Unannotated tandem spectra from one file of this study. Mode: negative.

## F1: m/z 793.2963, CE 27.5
(73.0282, 6)|(99.9246, 10)|(116.9275, 100)|(117.0182, 11)|(117.9275, 6)

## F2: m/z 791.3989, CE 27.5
(61.9871, 39)|(71.0126, 5)|(80.9638, 18)|(88.9865, 5)|(116.9272, 17)|(197.1177, 12)|
(209.1176, 100)|(210.1210, 8)|(211.1339, 9)|(225.0073, 5)|(227.1289, 22)|(235.0820, 8)|
(253.0921, 14)|(291.1971, 9)|(309.2071, 44)|(310.2100, 6)|(445.2072, 9)|(791.3944, 42)

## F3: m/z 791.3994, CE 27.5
(61.9870, 100)|(116.9275, 29)|(197.1180, 15)|(209.1178, 62)|(211.1338, 11)|(227.1282, 16)|
(235.0825, 5)|(253.0928, 16)|(291.1973, 9)|(309.2071, 38)|(310.2100, 5)|(791.3969, 24)

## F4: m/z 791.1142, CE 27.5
(96.9588, 100)

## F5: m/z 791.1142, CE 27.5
(96.9588, 100)

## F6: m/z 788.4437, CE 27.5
(61.9870, 100)

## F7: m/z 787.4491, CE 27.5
(59.0125, 5)|(61.9870, 13)|(71.0126, 6)|(78.9577, 5)|(83.0489, 5)|(96.9588, 82)|
(97.0647, 5)|(101.0232, 4)|(171.1016, 11)|(193.1223, 6)|(209.1176, 100)|(210.1211, 6)|
(225.1490, 9)|(227.1284, 13)|(235.0819, 7)|(253.0925, 16)|(341.2329, 67)|(342.2365, 7)

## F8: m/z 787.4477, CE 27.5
(59.0125, 8)|(61.9870, 27)|(71.0124, 10)|(96.9589, 81)|(97.0647, 7)|(101.0233, 7)|
(165.1278, 8)|(171.1018, 19)|(183.1382, 100)|(193.1227, 9)|(209.1179, 11)|(211.1337, 8)|
(225.1491, 14)|(227.1280, 7)|(243.1604, 7)|(253.0920, 9)|(341.2330, 38)|(787.4482, 90)

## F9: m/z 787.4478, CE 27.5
(59.0124, 9)|(61.9870, 25)|(71.0125, 12)|(83.0492, 6)|(101.0233, 5)|(111.0803, 8)|
(171.1018, 5)|(197.1175, 40)|(199.1337, 6)|(209.1177, 100)|(210.1199, 6)|(211.1335, 12)|
(227.1280, 17)|(253.0926, 16)|(259.1544, 5)|(291.1960, 13)|(309.2072, 44)|(341.2339, 5)

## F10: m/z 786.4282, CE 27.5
(61.9870, 100)

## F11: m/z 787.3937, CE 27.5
(61.9870, 54)|(71.0126, 11)|(78.9846, 8)|(79.9560, 18)|(80.9639, 95)|(94.9796, 22)|
(106.9797, 4)|(125.0233, 5)|(134.9746, 8)|(148.9906, 7)|(152.9859, 9)|(164.9854, 13)|
(225.0071, 24)|(787.3935, 100)

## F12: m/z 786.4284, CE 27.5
(61.9870, 100)

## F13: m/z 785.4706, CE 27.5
(59.0125, 16)|(61.9870, 5)|(71.0126, 4)|(80.9639, 13)|(82.9597, 6)|(169.1225, 6)|
(197.1176, 100)|(198.1207, 5)|(253.0927, 5)|(277.2172, 51)|(278.2213, 5)|(433.2073, 8)

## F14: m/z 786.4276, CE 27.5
(61.9870, 100)

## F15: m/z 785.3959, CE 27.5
(59.0125, 30)|(61.9870, 20)|(71.0126, 23)|(85.0282, 6)|(87.0075, 8)|(89.0232, 23)|
(101.0232, 15)|(113.0232, 12)|(125.0234, 7)|(179.0555, 9)|(325.2532, 6)|(343.2641, 6)|
(359.2614, 6)|(369.2431, 8)|(387.2537, 16)|(397.1340, 11)|(405.2644, 35)|(785.3965, 100)

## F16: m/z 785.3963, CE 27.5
(59.0125, 29)|(61.9870, 29)|(71.0125, 31)|(85.0283, 8)|(87.0075, 8)|(89.0231, 21)|
(101.0232, 17)|(113.0232, 11)|(125.0234, 8)|(179.0549, 8)|(211.1327, 6)|(325.2535, 6)|
(359.2597, 6)|(369.2423, 7)|(387.2533, 19)|(397.1339, 10)|(405.2641, 37)|(785.3961, 100)

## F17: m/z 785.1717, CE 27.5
(57.0332, 16)|(125.0233, 100)|(137.0233, 18)|(149.0235, 9)|(151.0392, 10)|(161.0234, 17)|
(175.0391, 19)|(177.0185, 85)|(217.0501, 9)|(243.0296, 19)|(255.0300, 11)|(261.0399, 9)|
(269.0459, 8)|(287.0555, 14)|(303.0504, 8)|(305.0664, 16)|(423.0721, 61)|(424.0755, 9)

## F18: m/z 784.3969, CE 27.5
(61.9870, 100)

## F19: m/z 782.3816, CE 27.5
(61.9870, 100)

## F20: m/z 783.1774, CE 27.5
(125.0233, 73)|(161.0234, 5)|(169.0133, 100)|(305.0662, 5)|(457.0772, 11)

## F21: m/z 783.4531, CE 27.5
(59.0125, 8)|(61.9871, 10)|(89.0232, 4)|(183.1382, 6)|(209.1177, 17)|(211.1333, 100)|
(212.1368, 5)|(223.1337, 4)|(253.0922, 15)|(275.2012, 7)|(277.2170, 12)|(293.2121, 65)|
(294.2154, 4)|(297.1133, 6)|(447.2235, 7)

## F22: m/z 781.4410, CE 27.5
(71.0125, 10)|(78.9846, 9)|(79.9560, 19)|(80.9639, 100)|(94.9796, 23)|(106.9797, 5)|
(122.9747, 5)|(134.9747, 7)|(148.9906, 7)|(152.9853, 6)|(164.9854, 15)|(225.0070, 20)|
(781.4411, 86)

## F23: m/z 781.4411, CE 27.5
(71.0125, 11)|(78.9846, 8)|(79.9561, 18)|(80.9639, 100)|(85.0282, 4)|(87.0075, 4)|
(94.9796, 23)|(106.9796, 5)|(122.9748, 6)|(125.0236, 4)|(134.9748, 6)|(148.9907, 8)|
(152.9852, 6)|(164.9855, 14)|(225.0071, 18)|(781.4408, 87)

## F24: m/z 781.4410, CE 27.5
(71.0125, 11)|(78.9846, 9)|(79.9560, 16)|(80.9639, 100)|(85.0282, 4)|(94.9796, 23)|
(106.9797, 4)|(122.9747, 4)|(125.0235, 5)|(134.9748, 6)|(148.9904, 9)|(152.9853, 9)|
(164.9854, 17)|(225.0069, 28)|(781.4409, 100)

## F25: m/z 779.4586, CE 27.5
(59.0125, 22)|(61.9870, 9)|(71.0125, 5)|(80.9639, 7)|(101.0234, 4)|(195.1385, 11)|
(205.1229, 11)|(223.1334, 100)|(224.1369, 8)|(253.0924, 9)|(277.2171, 82)|(278.2201, 7)|
(459.2227, 15)

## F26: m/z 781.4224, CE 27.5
(59.0124, 5)|(60.9916, 6)|(61.9870, 19)|(72.9918, 7)|(88.9868, 34)|(89.0230, 5)|
(163.1118, 4)|(169.0131, 4)|(183.1391, 6)|(209.1177, 95)|(210.1213, 6)|(211.1334, 100)|
(212.1362, 7)|(227.1283, 17)|(253.0924, 7)|(445.2061, 5)|(447.2244, 10)

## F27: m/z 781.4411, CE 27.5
(71.0125, 10)|(78.9846, 9)|(79.9561, 15)|(80.9639, 88)|(85.0282, 4)|(94.9796, 21)|
(134.9749, 6)|(148.9903, 7)|(152.9854, 7)|(164.9854, 15)|(206.9962, 4)|(225.0070, 21)|
(781.4409, 100)

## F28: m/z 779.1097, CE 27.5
(259.0243, 10)|(271.0252, 5)|(287.0198, 51)|(315.0147, 100)|(316.0197, 17)|(463.0889, 10)

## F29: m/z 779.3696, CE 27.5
(60.9918, 18)|(61.9870, 6)|(88.9867, 100)|(89.0231, 13)

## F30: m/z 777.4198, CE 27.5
(61.9869, 8)|(125.0224, 6)|(145.0287, 15)|(167.0706, 9)|(201.1123, 22)|(209.1175, 65)|
(210.1217, 7)|(227.1280, 29)|(235.0819, 8)|(253.0922, 17)|(277.2172, 100)|(278.2208, 11)|
(287.2240, 7)|(419.1909, 5)|(445.2064, 8)|(463.2181, 10)|(723.4339, 8)|(777.4109, 13)

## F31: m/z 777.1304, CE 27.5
(111.0072, 27)|(123.0077, 15)|(125.0234, 100)|(137.0235, 23)|(139.0029, 27)|(151.0391, 19)|
(161.0234, 20)|(166.9977, 14)|(169.0132, 19)|(175.0391, 15)|(177.0187, 88)|(182.9926, 21)|
(185.0083, 12)|(243.0296, 15)|(259.0238, 12)|(301.0350, 15)|(423.0740, 27)|(439.0638, 33)

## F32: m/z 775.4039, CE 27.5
(61.9871, 10)|(78.9578, 7)|(96.9588, 100)|(211.1334, 11)|(775.4031, 4)

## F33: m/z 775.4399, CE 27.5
(61.9869, 51)|(69.9965, 100)|(211.1339, 30)|(286.2318, 21)|(382.0251, 25)|(665.2494, 26)

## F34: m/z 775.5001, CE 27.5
(117.0334, 27)|(119.0491, 38)|(121.0286, 5)|(145.0285, 100)|(146.0317, 5)|(163.0393, 21)|
(285.2073, 7)|(287.2225, 26)|(413.2329, 26)|(431.2435, 9)|(487.2697, 15)|(505.2802, 14)|
(775.5003, 75)

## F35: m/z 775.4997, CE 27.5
(117.0334, 25)|(119.0491, 33)|(121.0286, 5)|(145.0285, 100)|(163.0392, 18)|(285.2074, 6)|
(287.2227, 24)|(413.2327, 23)|(431.2440, 12)|(487.2704, 11)|(505.2809, 14)|(775.4996, 88)

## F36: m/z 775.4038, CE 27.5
(59.0125, 7)|(61.9870, 37)|(80.9640, 6)|(96.9588, 6)|(116.9273, 8)|(125.0230, 6)|
(171.1020, 6)|(209.1178, 69)|(210.1208, 7)|(211.1329, 26)|(227.1283, 24)|(229.1475, 7)|
(253.0919, 22)|(275.2017, 7)|(291.1937, 5)|(293.2120, 100)|(752.3859, 6)|(775.4039, 39)

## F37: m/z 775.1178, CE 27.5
(96.9589, 100)

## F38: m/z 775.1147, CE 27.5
(111.0075, 43)|(125.0233, 81)|(137.0235, 25)|(139.0026, 44)|(151.0028, 18)|(161.0229, 22)|
(163.0028, 27)|(177.0184, 100)|(182.9927, 30)|(191.0339, 19)|(243.0299, 33)|(255.0299, 20)|
(259.0244, 60)|(299.0191, 20)|(301.0351, 44)|(317.0296, 26)|(437.0499, 49)|(439.0662, 20)

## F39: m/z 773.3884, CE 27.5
(59.0123, 7)|(61.9870, 9)|(71.0124, 10)|(96.9590, 9)|(163.1123, 7)|(169.1223, 7)|
(171.1017, 7)|(209.1177, 100)|(210.1213, 8)|(211.1336, 21)|(227.1293, 16)|(235.0837, 6)|
(253.0922, 15)|(291.1965, 47)|(293.2117, 5)|(343.2494, 9)|(719.4056, 5)|(773.3838, 15)

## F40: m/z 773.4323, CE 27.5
(59.0125, 9)|(61.9870, 11)|(71.0125, 8)|(85.0282, 9)|(96.9588, 9)|(101.0232, 7)|
(165.1277, 9)|(171.1017, 31)|(183.1383, 89)|(184.1418, 5)|(209.1177, 16)|(211.1334, 16)|
(227.1284, 8)|(229.1440, 8)|(235.0815, 5)|(253.0927, 12)|(327.2173, 36)|(773.4326, 100)

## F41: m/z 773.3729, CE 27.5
(59.0123, 4)|(61.9870, 17)|(83.0488, 4)|(96.9588, 27)|(116.9272, 5)|(125.0231, 5)|
(169.0131, 7)|(171.1022, 9)|(209.1176, 100)|(210.1210, 7)|(211.1330, 5)|(227.1283, 26)|
(229.1434, 5)|(235.0816, 7)|(253.0932, 16)|(309.2074, 5)|(327.2177, 38)|(773.3671, 12)

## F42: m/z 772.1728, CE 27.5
(61.9870, 100)|(171.1017, 5)|(209.1177, 8)

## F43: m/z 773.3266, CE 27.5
(78.9578, 7)|(96.9589, 100)

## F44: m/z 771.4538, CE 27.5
(59.0124, 6)|(71.0125, 10)|(96.9588, 28)|(97.0645, 6)|(101.0232, 5)|(171.1018, 15)|
(183.1384, 8)|(193.1224, 9)|(209.1176, 6)|(211.1333, 100)|(212.1366, 6)|(225.1487, 10)|
(235.0815, 6)|(253.0923, 18)|(291.1964, 4)|(341.2328, 71)|(342.2364, 7)|(447.2241, 5)

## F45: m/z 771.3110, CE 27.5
(61.9870, 5)|(99.9246, 10)|(116.9274, 100)|(117.9274, 5)

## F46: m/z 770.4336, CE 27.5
(61.9870, 100)

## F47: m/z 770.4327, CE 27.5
(61.9870, 100)

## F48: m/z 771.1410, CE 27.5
(71.0125, 10)|(115.0029, 6)|(121.0283, 26)|(125.0234, 54)|(153.0547, 20)|(169.0134, 100)|
(170.0169, 4)|(182.0213, 5)|(197.0448, 88)|(198.0480, 4)|(305.0653, 5)|(313.0558, 8)|
(457.0777, 12)

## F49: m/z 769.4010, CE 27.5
(59.0124, 9)|(61.9870, 87)|(71.0126, 9)|(88.9867, 8)|(113.0230, 5)|(171.1017, 8)|
(179.1071, 6)|(183.1376, 7)|(197.1175, 80)|(207.1022, 5)|(209.1175, 28)|(211.1327, 10)|
(225.1127, 8)|(227.1274, 7)|(253.0932, 8)|(289.1805, 9)|(316.0217, 11)|(769.4006, 100)

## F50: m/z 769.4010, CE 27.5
(59.0124, 9)|(61.9870, 87)|(71.0126, 9)|(88.9867, 8)|(113.0230, 5)|(171.1017, 8)|
(179.1071, 6)|(183.1376, 7)|(197.1175, 80)|(207.1022, 5)|(209.1175, 28)|(211.1327, 10)|
(225.1127, 8)|(227.1274, 7)|(253.0932, 8)|(289.1805, 9)|(316.0217, 11)|(769.4006, 100)

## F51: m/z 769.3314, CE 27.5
(61.9870, 10)|(71.0126, 8)|(78.9845, 5)|(79.9560, 13)|(80.9639, 75)|(94.9796, 16)|
(96.9588, 8)|(122.9744, 4)|(125.0234, 4)|(134.9746, 6)|(146.0453, 4)|(148.9905, 6)|
(152.9854, 8)|(164.9855, 13)|(209.1176, 5)|(225.0069, 26)|(407.1181, 4)|(769.3311, 100)

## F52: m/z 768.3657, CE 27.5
(61.9870, 100)

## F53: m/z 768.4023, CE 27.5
(61.9870, 100)

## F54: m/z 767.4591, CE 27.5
(59.0125, 14)|(80.9639, 6)|(183.1382, 6)|(211.1332, 100)|(212.1370, 6)|(253.0922, 5)|
(277.2170, 48)|(278.2204, 5)|(447.2237, 7)

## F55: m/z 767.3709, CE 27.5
(60.9918, 17)|(88.9868, 100)|(89.0231, 15)

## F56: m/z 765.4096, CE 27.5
(61.9869, 3)|(71.0125, 8)|(78.9846, 7)|(79.9560, 12)|(80.9639, 72)|(87.0074, 3)|
(94.9796, 16)|(106.9797, 3)|(122.9747, 3)|(125.0233, 4)|(134.9748, 5)|(148.9903, 6)|
(152.9855, 6)|(164.9854, 13)|(206.9962, 3)|(225.0069, 22)|(509.1700, 3)|(765.4095, 100)

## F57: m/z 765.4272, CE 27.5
(59.0125, 8)|(183.1382, 6)|(211.1333, 100)|(212.1367, 6)|(447.2234, 11)

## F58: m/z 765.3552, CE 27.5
(60.9918, 15)|(88.9868, 100)|(89.0231, 10)

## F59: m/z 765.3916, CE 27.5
(59.0126, 7)|(60.9916, 8)|(61.9870, 48)|(71.0125, 8)|(72.9918, 15)|(88.9868, 41)|
(89.0232, 6)|(101.0230, 5)|(125.0238, 12)|(169.0136, 10)|(171.1016, 8)|(183.1383, 5)|
(209.1176, 100)|(210.1205, 6)|(211.1329, 7)|(212.1374, 4)|(227.1281, 18)|(253.0928, 5)

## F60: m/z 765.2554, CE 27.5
(79.0175, 4)|(149.0598, 5)|(167.0705, 15)|(193.0498, 8)|(209.0811, 15)|(253.1229, 12)|
(297.1130, 100)|(298.1165, 11)|(595.2344, 7)

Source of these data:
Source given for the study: Morella rubra
Instrument: Q Exactive
Dataset: Reference metabolome of Morella rubra, several tissues, redundant spectra removed
